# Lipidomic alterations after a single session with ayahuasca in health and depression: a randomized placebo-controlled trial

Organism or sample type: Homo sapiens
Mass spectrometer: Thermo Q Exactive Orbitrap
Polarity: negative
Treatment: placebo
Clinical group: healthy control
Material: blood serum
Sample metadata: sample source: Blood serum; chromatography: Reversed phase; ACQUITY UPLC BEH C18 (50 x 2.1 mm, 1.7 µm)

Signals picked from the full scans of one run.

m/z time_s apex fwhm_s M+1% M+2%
175.0975 443 1.0e5 12 - -
333.1553 443 8.2e4 6 - -
141.0111 443 2.7e5 11 - -
146.9601 443 1.7e5 14 - -
217.0171 443 1.3e5 8 - -
157.0505 443 9.9e4 71 - -
111.0200 443 8.2e4 14 - -
301.1292 443 7.8e4 7 - -
255.9605 444 9.9e4 13 - -
283.1915 444 8.5e4 22 - -
407.2818 444 8.4e4 7 - -
435.8606 444 7.9e4 13 - -
614.9840 445 9.3e4 27 - -
147.9701 445 7.8e4 12 - -
140.9732 446 1.2e5 17 - -
141.0630 446 9.9e4 5 - -
300.2624 446 8.4e4 16 - -
319.0336 446 8.4e4 17 - -
253.1443 446 8.0e4 12 - -
287.0446 446 7.9e4 4 - -
217.0134 447 2.9e5 18 - -
134.8651 447 1.9e5 16 - -
689.5573 447 1.3e5 20 - -
255.1237 447 1.0e5 6 - -
298.1563 447 9.2e4 8 - -
271.1187 447 8.2e4 8 - -
510.3284 448 1.3e5 6 - -
125.9003 448 1.3e5 12 - -
156.9809 448 1.2e5 12 - -
465.2797 448 1.1e5 13 - -
165.0407 448 1.1e5 20 - -
301.1656 448 1.1e5 23 - -
375.2933 448 9.8e4 25 - -
155.1077 448 9.7e4 125 - -
417.0935 448 9.6e4 6 - -
194.9280 448 7.7e4 22 - -
127.0400 449 1.2e5 42 - -
285.2072 449 9.9e4 33 - -
301.1295 449 9.5e4 12 - -
259.1188 449 9.2e4 16 - -
445.2573 449 1.1e5 5 - -
420.2968 450 3.5e5 6 31 -
141.0110 450 2.6e5 11 - -
513.3029 450 1.7e5 7 - -
161.0455 450 1.1e5 23 - -
216.9161 450 1.1e5 20 - -
290.9058 450 9.5e4 37 - -
344.9990 450 9.1e4 8 - -
353.0135 451 3.4e5 9 28 -
531.2833 451 1.2e5 9 - -
417.5468 451 1.1e5 7 - -
141.0247 451 1.1e5 17 - -
269.0130 451 1.0e5 10 - -
245.1030 451 9.5e4 22 - -
216.9921 451 2.7e5 27 - -
417.3451 451 2.0e5 5 - -
497.3154 451 1.0e5 14 - -
593.2773 451 8.4e4 7 - -
276.9313 452 1.0e5 18 - -
259.1551 452 9.8e4 28 - -
375.2024 453 9.1e4 7 - -
221.9994 453 8.1e4 17 - -
838.5601 453 8.1e4 13 - -
186.1136 454 1.0e5 38 - -
217.0868 455 1.3e5 28 - -
122.0328 455 9.4e4 43 - -
331.1764 455 8.4e4 7 - -
183.0047 455 8.1e4 16 - -
178.9631 455 7.8e4 19 - -
141.0225 456 2.8e5 25 - -
217.0138 456 2.6e5 14 - -
465.2797 456 1.3e5 4 - -
687.5723 456 1.1e5 6 - -
224.0233 456 9.5e4 37 - -
116.0798 456 8.9e4 22 - -
140.9863 456 8.6e4 21 - -
139.0230 456 8.6e4 6 - -
347.8782 456 8.1e4 22 - -
230.0281 457 8.5e4 14 - -
381.0326 457 7.9e4 18 - -
175.0975 457 7.8e4 20 - -
146.9720 458 1.5e5 22 - -
217.0898 458 1.0e5 9 - -
209.0044 458 9.2e4 20 - -
283.1916 458 9.2e4 25 - -
155.1077 458 8.3e4 12 - -
345.1554 459 8.3e4 22 - -
149.0607 459 1.0e5 37 - -
508.8129 459 8.3e4 14 - -
408.8699 461 8.8e4 16 - -
141.0110 461 2.3e5 9 - -
216.9944 461 2.0e5 4 - -
203.0297 461 1.2e5 19 - -
433.2077 461 8.6e4 7 - -
334.9927 462 1.0e5 12 - -
319.0339 462 7.7e4 17 - -
433.9552 463 1.1e5 21 - -
285.1346 463 7.7e4 7 - -
298.2469 464 8.9e4 7 - -
141.0223 465 2.3e5 20 - -
